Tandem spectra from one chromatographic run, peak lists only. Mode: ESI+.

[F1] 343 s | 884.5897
(100.1145,134);
(101.1141,39);
(666.3409,40);
(699.5357,999);
(743.4600,56);
(802.5259,42);
(802.5720,36);
(824.4575,133);
(824.5316,37);
(866.5779,55)

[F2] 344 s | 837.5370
(577.5203,619);
(651.5338,22);
(652.5350,151);
(695.5092,22);
(696.5065,446);
(837.5344,999)

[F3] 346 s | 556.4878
(88.1120,999);
(133.0875,113);
(269.1046,46);
(314.1971,85);
(316.1785,117);
(371.2282,100);
(521.3746,73);
(521.4311,96);
(539.3871,56);
(539.4297,362)

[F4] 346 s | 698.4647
(88.1140,116);
(119.0864,136);
(267.2669,144);
(413.3260,353);
(529.3914,225);
(547.3962,650);
(547.4240,189);
(653.4289,97);
(681.4124,72);
(681.4711,999)

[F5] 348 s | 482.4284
(59.0631,798);
(59.0799,107);
(212.1352,202);
(429.4138,384);
(465.4211,400);
(465.4668,999)

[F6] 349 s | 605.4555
(59.0642,172);
(605.4518,999)

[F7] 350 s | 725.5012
(542.4904,524);
(666.4836,999)

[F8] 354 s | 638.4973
(223.0518,33);
(365.2339,169);
(453.1230,66);
(509.1815,173);
(509.2053,45);
(565.2314,35);
(565.2556,110);
(621.3059,999);
(621.4714,160);
(638.4961,159)

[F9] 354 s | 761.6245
(184.0723,499);
(185.0774,37);
(576.4884,31);
(577.5198,45);
(703.5765,999)

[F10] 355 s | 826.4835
(184.0757,148);
(223.9797,52);
(419.3219,64);
(457.2058,562);
(664.6404,54);
(739.4536,635);
(739.5203,57);
(768.5480,999)

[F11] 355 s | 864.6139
(184.0729,90);
(604.5397,104);
(679.5692,45);
(806.5628,999);
(864.6134,321)

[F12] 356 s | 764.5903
(184.0721,135);
(579.5259,33);
(623.5042,40);
(706.5375,999);
(764.5861,365)

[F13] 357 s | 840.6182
(184.0733,79);
(651.5324,999);
(655.5565,157);
(699.5258,140);
(782.5671,715);
(823.5475,167)

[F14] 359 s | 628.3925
(341.3063,73);
(342.3085,71);
(443.1733,45);
(499.2370,274);
(555.2962,243);
(593.5059,59);
(611.3596,999);
(628.4008,48)

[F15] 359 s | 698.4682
(119.0879,62);
(264.2634,54);
(413.3214,70);
(518.4975,110);
(547.3870,91);
(547.4167,58);
(600.4812,51);
(600.4995,71);
(681.4700,400);
(698.4774,999)

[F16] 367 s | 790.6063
(184.0738,137);
(604.5342,33);
(605.5413,283);
(732.5527,999)

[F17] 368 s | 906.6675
(629.5494,999);
(732.5532,128);
(889.5792,161)

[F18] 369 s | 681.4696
(119.0857,136);
(496.2717,15);
(543.3628,5);
(552.3336,15);
(561.3903,14);
(608.3934,21);
(621.3092,35);
(664.4561,112);
(679.2982,5);
(681.4749,999)

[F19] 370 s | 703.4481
(184.0737,245);
(685.5677,24);
(701.2379,10);
(703.4529,999)

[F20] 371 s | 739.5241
(556.5058,579);
(680.4988,999)

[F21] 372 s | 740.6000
(556.5082,95);
(557.5090,518);
(599.4995,105);
(680.4968,111);
(681.4996,999)

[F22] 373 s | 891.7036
(184.0733,164);
(613.5549,61);
(614.5570,352);
(717.5899,403);
(832.5869,56);
(833.5878,999);
(874.5909,158);
(891.6914,707)

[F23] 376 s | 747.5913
(124.9958,11);
(184.0745,196);
(185.0756,16);
(339.2858,34);
(340.2861,29);
(340.3031,8);
(730.5868,16);
(747.5979,999)

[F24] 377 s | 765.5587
(579.5341,40);
(580.5351,314);
(623.5012,87);
(624.5054,999)

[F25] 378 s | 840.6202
(184.0728,78);
(655.5639,206);
(699.5345,999);
(782.5692,720)

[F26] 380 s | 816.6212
(184.0725,113);
(631.5580,50);
(758.5671,999);
(816.6171,358)

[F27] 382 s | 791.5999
(605.5486,136);
(606.5519,999);
(650.5209,195)

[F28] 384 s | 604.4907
(149.0971,27);
(189.0860,21);
(191.1055,44);
(206.1174,13);
(234.1178,16);
(288.1969,40);
(290.2093,72);
(334.2034,118);
(427.2558,147);
(604.4946,999)

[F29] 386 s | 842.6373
(184.0736,104);
(657.5703,57);
(784.5842,999);
(842.6275,334)

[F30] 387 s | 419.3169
(57.0719,25);
(71.0859,78);
(85.1031,73);
(127.1435,163);
(149.0216,537);
(167.0378,62);
(275.1607,129);
(293.1631,71);
(293.1788,83);
(419.3117,999)

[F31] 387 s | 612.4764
(183.1384,133);
(195.1024,78);
(251.0930,104);
(269.0995,154);
(465.3929,111);
(477.3980,70);
(539.3932,257);
(549.4501,528);
(595.4579,66);
(612.4841,999)

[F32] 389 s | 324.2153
(59.0623,54);
(97.0707,52);
(149.0187,53);
(149.0270,281);
(149.0427,64);
(205.0859,250);
(223.1192,104);
(279.1477,175);
(279.1632,204);
(324.2121,999)

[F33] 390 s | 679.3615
(59.0645,53);
(679.3588,999)

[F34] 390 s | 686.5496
(149.0237,310);
(167.0351,135);
(205.0927,131);
(279.1632,362);
(391.2859,999);
(413.2777,134);
(441.3273,72);
(523.4495,91);
(523.4755,202);
(537.4756,79)

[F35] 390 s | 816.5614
(184.0720,224);
(631.5606,999);
(675.5295,748);
(758.5660,453)

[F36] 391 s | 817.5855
(184.0713,55);
(631.5571,37);
(632.5660,230);
(675.5295,21);
(676.5377,243);
(757.6068,12);
(758.5858,10);
(759.5759,131);
(814.9579,13);
(817.5735,999)

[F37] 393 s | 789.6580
(184.0728,191);
(603.5381,55);
(604.5373,469);
(605.5460,104);
(730.4858,54);
(731.6006,999)

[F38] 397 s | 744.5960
(184.0730,122);
(264.2699,103);
(534.5253,31);
(546.5250,157);
(548.5370,22);
(564.5337,208);
(582.5522,28);
(603.5267,51);
(726.5872,569);
(744.5895,999)

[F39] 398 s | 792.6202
(184.0725,206);
(606.5555,35);
(607.5566,202);
(651.5344,63);
(734.5673,999)

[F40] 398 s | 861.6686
(184.0733,698);
(185.0736,72);
(219.1761,190);
(626.3897,74);
(676.5945,92);
(735.5751,85);
(760.5900,999);
(774.5344,88);
(844.5236,349);
(844.5673,130)

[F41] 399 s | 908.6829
(184.0713,82);
(630.6226,30);
(646.6041,34);
(648.6237,54);
(734.5703,778);
(745.4688,34);
(808.6648,88);
(810.6718,212);
(828.6868,122);
(908.6750,999)

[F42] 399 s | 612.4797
(139.0394,85);
(183.1343,138);
(195.1029,87);
(223.0942,113);
(279.1586,90);
(487.0572,77);
(549.4330,103);
(549.4557,247);
(567.4568,156);
(612.4829,999)

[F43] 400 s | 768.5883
(184.0726,103);
(579.5319,56);
(627.5320,494);
(760.5829,20);
(768.5807,999)

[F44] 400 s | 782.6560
(146.9818,97);
(184.0734,44);
(577.5171,226);
(599.4994,677);
(723.4913,999)

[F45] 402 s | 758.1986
(125.0033,40);
(184.0738,999);
(185.0747,62);
(733.6298,126);
(734.5427,36);
(734.6020,48);
(755.5889,67);
(755.6117,60);
(756.5210,36);
(756.5488,109)

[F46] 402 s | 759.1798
(184.0741,999);
(185.0797,119);
(600.5008,63);
(605.5428,51);
(734.5632,322);
(735.5757,280);
(756.5469,226);
(756.5823,73);
(757.5454,145);
(757.5711,193)

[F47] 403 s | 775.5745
(338.3052,126);
(339.2909,822);
(340.2915,615);
(385.2745,843);
(386.2767,999);
(390.2767,492);
(391.2789,447);
(633.5170,79);
(634.5262,447);
(768.6026,64)

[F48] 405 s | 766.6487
(184.0727,44);
(264.2692,177);
(577.5199,69);
(581.5424,58);
(583.5262,32);
(586.5886,63);
(604.6136,31);
(625.5203,309);
(707.5061,28);
(766.6541,999)

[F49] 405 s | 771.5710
(184.0726,261);
(262.2536,61);
(561.5457,75);
(573.5433,205);
(591.5560,191);
(599.5044,93);
(630.5425,159);
(723.4921,100);
(753.6083,785);
(760.5856,999)

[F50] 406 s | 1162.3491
(599.5116,54);
(723.4845,27);
(723.5145,52);
(760.5763,30);
(760.6006,106);
(761.5710,121);
(782.5656,833);
(782.6068,61);
(783.5479,89);
(1162.3503,999)

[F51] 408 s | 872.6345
(264.2678,61);
(612.6197,56);
(687.6151,39);
(792.6683,999);
(872.6281,164)

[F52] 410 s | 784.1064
(146.9817,161);
(184.0719,423);
(577.5312,94);
(578.5237,317);
(599.5048,104);
(600.5044,999);
(724.4929,562);
(724.5147,253);
(781.0355,150);
(782.5601,106)

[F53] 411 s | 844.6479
(184.0736,107);
(786.6013,999);
(844.6530,295)

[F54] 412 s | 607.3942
(239.1510,138);
(327.0822,72);
(383.1373,78);
(439.1989,102);
(495.2638,527);
(495.2977,73);
(551.3295,467);
(590.4794,124);
(605.6282,161);
(607.3942,999)

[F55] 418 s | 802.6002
(184.0744,147);
(219.1731,209);
(220.1768,133);
(389.3091,75);
(413.2948,45);
(603.5294,729);
(661.5527,84);
(742.5806,77);
(744.5789,999);
(785.5126,53)

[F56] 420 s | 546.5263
(85.1041,30);
(262.2494,599);
(264.2740,79);
(280.2655,73);
(282.2723,55);
(291.2423,111);
(528.4971,25);
(529.3715,349);
(529.3953,50);
(546.5297,999)

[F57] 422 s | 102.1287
(60.0473,714);
(60.0832,213);
(102.1286,999)

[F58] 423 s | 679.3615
(59.0631,77);
(538.5237,31);
(550.3155,73);
(606.3643,118);
(662.4462,965);
(662.4897,59);
(679.3620,999)

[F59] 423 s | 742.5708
(264.2676,75);
(537.5282,25);
(544.5435,24);
(562.5559,100);
(580.5696,18);
(601.5268,37);
(627.5296,35);
(683.4991,147);
(724.6122,303);
(742.5677,999)

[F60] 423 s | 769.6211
(341.3061,49);
(342.3075,49);
(564.5418,48);
(627.5340,90);
(628.5365,999);
(710.5182,282)

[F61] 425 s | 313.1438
(69.0673,32);
(91.0554,683);
(121.0355,42);
(149.0229,999);
(165.1221,49);
(205.0891,345);
(281.2489,48);
(296.1914,81);
(313.1435,430)

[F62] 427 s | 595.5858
(59.0636,69);
(264.2737,47);
(265.2839,108);
(313.2696,95);
(317.1174,133);
(535.5269,77);
(537.5441,77);
(577.5079,239);
(577.5511,120);
(595.5859,999)

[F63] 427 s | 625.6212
(74.0986,102);
(264.2682,67);
(527.3890,95);
(534.5283,527);
(534.5605,48);
(552.5179,48);
(552.5421,259);
(608.3924,127);
(625.6284,999)

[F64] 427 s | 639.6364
(88.1129,298);
(264.2634,61);
(454.1310,27);
(510.2807,23);
(534.5256,148);
(552.5251,42);
(552.5490,27);
(622.3146,104);
(622.4194,31);
(639.6386,999)

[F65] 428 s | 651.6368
(264.2645,345);
(282.2842,75);
(334.2354,109);
(335.2433,117);
(335.2569,58);
(516.5316,102);
(534.5267,999);
(534.5506,159);
(552.5297,397);
(651.6331,407)

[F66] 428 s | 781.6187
(598.5505,105);
(598.6086,8);
(722.5483,220);
(781.6142,999)

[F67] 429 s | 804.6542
(184.0737,110);
(413.2729,57);
(414.2612,60);
(414.2870,36);
(619.5458,87);
(619.5702,121);
(689.6613,47);
(703.5340,36);
(746.6023,999);
(804.6539,307)

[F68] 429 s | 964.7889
(413.2673,156);
(574.5182,999);
(964.7892,550)

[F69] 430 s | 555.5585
(253.2744,65);
(264.2684,175);
(265.2732,232);
(266.2751,195);
(267.2827,64);
(283.2844,55);
(519.5303,71);
(535.5203,70);
(536.5303,80);
(537.5352,999)

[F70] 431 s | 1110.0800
(164.1776,72);
(558.5377,999);
(558.5672,89);
(762.6130,52);
(1110.0646,94);
(1110.0936,487)

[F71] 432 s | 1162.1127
(59.0659,45);
(610.4710,72);
(610.5859,999);
(610.6144,80);
(762.5984,169);
(763.6075,134);
(786.6005,108);
(1162.0967,132)

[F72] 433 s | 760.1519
(184.0728,999)

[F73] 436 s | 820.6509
(184.0732,142);
(635.5865,38);
(679.5667,84);
(762.5995,999)

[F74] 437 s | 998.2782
(355.0696,163);
(371.0903,92);
(429.0794,91);
(429.0992,139);
(445.1335,97);
(503.1077,119);
(579.5443,162);
(810.6124,126);
(963.2933,165);
(998.2806,999)

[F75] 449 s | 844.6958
(184.0754,49);
(659.5950,999);
(665.6381,44);
(768.6495,37);
(784.5172,62);
(786.5987,62);
(830.6521,47);
(844.6914,712)

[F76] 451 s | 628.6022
(262.2497,194);
(264.2700,350);
(350.3409,54);
(555.3223,82);
(598.5685,64);
(610.5949,57);
(611.3455,65);
(611.3663,204);
(611.4933,43);
(628.5958,999)

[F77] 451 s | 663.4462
(327.0772,32);
(383.1387,35);
(439.1997,126);
(495.2636,353);
(495.3767,12);
(549.5501,11);
(551.3281,287);
(607.3879,364);
(663.4512,999)

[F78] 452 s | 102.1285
(60.0474,999);
(60.0831,287);
(102.1280,918)

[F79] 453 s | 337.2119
(59.0637,999);
(279.0930,61);
(337.2112,676)

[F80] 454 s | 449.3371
(59.0627,500);
(59.0870,24);
(449.3423,999)

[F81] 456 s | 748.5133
(86.0723,73);
(184.0732,999);
(569.5614,40);
(607.5498,133);
(748.5186,704)

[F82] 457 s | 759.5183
(97.0760,211);
(184.0726,228);
(579.5974,100);
(590.5342,22);
(596.5834,25);
(596.6119,22);
(597.6006,233);
(605.5314,42);
(741.6417,49);
(759.5253,999)

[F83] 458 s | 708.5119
(439.2039,29);
(495.2641,141);
(551.3286,161);
(607.3915,210);
(663.4499,563);
(708.5087,999)

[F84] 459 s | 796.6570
(132.1395,48);
(264.2656,187);
(598.5849,133);
(616.6036,316);
(655.5620,133);
(663.4610,93);
(736.5131,46);
(737.5428,148);
(778.6571,999);
(794.0447,55)

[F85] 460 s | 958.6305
(495.2652,31);
(551.3286,46);
(607.3937,129);
(663.4495,999);
(680.4752,288);
(898.6102,30)

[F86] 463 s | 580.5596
(252.2714,39);
(264.2701,358);
(282.2780,74);
(292.2977,49);
(301.1408,649);
(302.1430,547);
(517.4498,51);
(544.5376,109);
(562.5531,999);
(580.5516,371)

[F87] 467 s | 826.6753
(264.2667,118);
(616.6015,53);
(628.6005,281);
(646.6086,344);
(664.6240,35);
(808.6634,999);
(826.6678,634)

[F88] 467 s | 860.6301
(675.6226,999);
(802.6218,37);
(860.6304,893)

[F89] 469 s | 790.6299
(184.0728,132);
(185.0757,6);
(605.5461,180);
(790.6307,999)

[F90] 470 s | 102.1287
(60.0473,999);
(60.0842,248);
(102.1283,922)

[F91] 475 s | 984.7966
(175.1180,480);
(576.5795,25);
(594.5771,21);
(832.6557,90);
(832.6923,20);
(924.6295,124);
(984.7932,999)

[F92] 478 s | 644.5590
(269.2288,66);
(311.2259,99);
(361.2721,285);
(385.2665,183);
(535.4869,82);
(609.4626,66);
(609.5410,132);
(627.5272,220);
(627.5551,172);
(644.5663,999)

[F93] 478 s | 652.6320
(59.0634,78);
(252.2671,27);
(264.2698,142);
(282.2790,16);
(381.2986,18);
(576.5729,24);
(604.6026,30);
(616.5988,140);
(634.6107,527);
(652.6300,999)

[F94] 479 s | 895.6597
(301.1386,219);
(616.5585,82);
(617.5107,999);
(617.5684,65);
(689.6526,75);
(819.6854,62);
(837.6261,31);
(837.6556,152);
(837.6923,45);
(895.6672,412)

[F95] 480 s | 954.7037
(59.0639,30);
(145.1044,7);
(290.2716,14);
(675.5276,7);
(894.5717,24);
(954.7046,999)

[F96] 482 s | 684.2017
(147.0651,12);
(207.0352,25);
(221.0846,43);
(267.0023,20);
(281.0532,26);
(341.0167,152);
(355.0707,90);
(400.9841,18);
(429.0883,244);
(684.2020,999)

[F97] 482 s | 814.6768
(184.0722,79);
(264.2683,82);
(616.6042,188);
(633.6332,47);
(634.6212,380);
(650.6456,37);
(651.6477,77);
(652.6470,230);
(796.6644,649);
(814.6844,999)

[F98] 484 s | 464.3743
(74.0970,999);
(447.2823,111)

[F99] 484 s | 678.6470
(59.0642,75);
(133.0861,22);
(291.2406,44);
(407.3071,28);
(563.4984,24);
(580.5329,58);
(602.5978,25);
(661.4238,44);
(661.4687,159);
(678.6517,999)

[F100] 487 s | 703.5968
(59.0634,85);
(184.0762,51);
(314.2772,26);
(339.2915,54);
(340.2672,18);
(364.2674,19);
(562.5473,93);
(703.5917,999)

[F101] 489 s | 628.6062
(262.2504,384);
(264.2661,184);
(280.2723,49);
(309.2414,51);
(411.3446,59);
(499.2318,183);
(610.5910,87);
(611.3729,87);
(611.5234,101);
(628.6011,999)

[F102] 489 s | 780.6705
(252.2721,11);
(264.2675,131);
(469.2865,11);
(600.6033,44);
(602.6256,20);
(618.6136,37);
(737.5455,44);
(745.6082,10);
(778.1918,10);
(780.6683,999)

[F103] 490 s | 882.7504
(59.0633,17);
(628.6013,21);
(644.6348,47);
(720.5574,13);
(806.6857,113);
(822.5422,17);
(822.5665,30);
(824.6888,49);
(852.6723,21);
(882.7450,999)

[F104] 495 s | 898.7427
(184.0724,38);
(691.6495,34);
(713.6395,175);
(838.6834,999);
(898.7307,707)

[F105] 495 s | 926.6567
(448.3398,67);
(448.3609,18);
(466.3637,12);
(500.2870,17);
(508.3655,203);
(866.6011,36);
(866.6401,105);
(868.6699,24);
(868.7061,20);
(926.6478,999)

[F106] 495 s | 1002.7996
(175.1187,671);
(838.6846,39);
(838.7144,72);
(924.6190,41);
(925.6149,41);
(925.6543,81);
(1002.8136,999)

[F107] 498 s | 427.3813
(59.0641,65);
(105.0284,260);
(149.0207,207);
(162.9395,243);
(185.1083,115);
(185.1193,115);
(418.3181,389);
(427.3849,999)

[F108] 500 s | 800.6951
(264.2725,36);
(391.2791,46);
(392.2847,40);
(602.5873,52);
(620.6264,486);
(638.6417,907);
(659.6010,70);
(782.6571,139);
(782.7078,29);
(800.6927,999)

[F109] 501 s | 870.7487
(59.0633,21);
(184.0731,55);
(264.2674,26);
(614.6194,27);
(632.6329,104);
(650.6442,17);
(794.6859,240);
(812.6943,73);
(867.9587,9);
(870.7398,999)

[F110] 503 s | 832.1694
(284.2979,32);
(633.6306,43);
(650.6414,102);
(651.6463,766);
(652.6519,59);
(668.6573,189);
(669.6562,999);
(670.6669,178);
(832.1656,107)

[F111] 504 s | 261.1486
(98.9751,750);
(99.9796,999);
(123.1228,196);
(140.0005,556);
(158.9959,469);
(159.0281,222);
(159.9960,223);
(160.0407,223);
(173.1338,309);
(226.1557,796)

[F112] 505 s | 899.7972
(714.6393,104);
(780.6207,186);
(782.6170,107);
(794.6841,281);
(812.5309,101);
(812.6918,148);
(812.7178,94);
(839.6912,999);
(841.7120,99);
(899.8056,803)

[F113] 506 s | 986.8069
(175.1195,420);
(324.3159,31);
(866.6545,42);
(866.6739,30);
(868.6613,30);
(926.5943,21);
(926.6285,63);
(926.6662,136);
(968.5146,43);
(986.8049,999)

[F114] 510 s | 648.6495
(264.2670,363);
(282.2805,51);
(612.6062,93);
(630.6169,999);
(631.5654,53)

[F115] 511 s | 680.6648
(439.2019,48);
(495.2640,200);
(551.3271,209);
(607.3898,294);
(663.4530,999);
(680.6628,32)

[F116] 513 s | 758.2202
(147.0655,14);
(221.0849,27);
(281.0508,122);
(326.9673,12);
(341.0186,62);
(355.0695,41);
(415.0377,38);
(429.0869,72);
(503.1051,102);
(758.2183,999)

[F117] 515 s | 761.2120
(184.0737,72);
(281.0513,45);
(282.0498,36);
(283.0466,41);
(369.3380,41);
(392.2889,32);
(430.0828,27);
(504.1068,27);
(506.1054,47);
(761.2191,999)

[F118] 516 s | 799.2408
(59.0632,41);
(149.0226,71);
(167.0282,11);
(391.2611,17);
(391.2809,119);
(391.3000,17);
(392.2861,189);
(635.5647,11);
(782.5724,49);
(799.2491,999)

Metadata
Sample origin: Mus musculus
Strain: C57BL/6
Time: 16 weeks of age
Material: dorsal root ganglia
Treatment: control diet
Project: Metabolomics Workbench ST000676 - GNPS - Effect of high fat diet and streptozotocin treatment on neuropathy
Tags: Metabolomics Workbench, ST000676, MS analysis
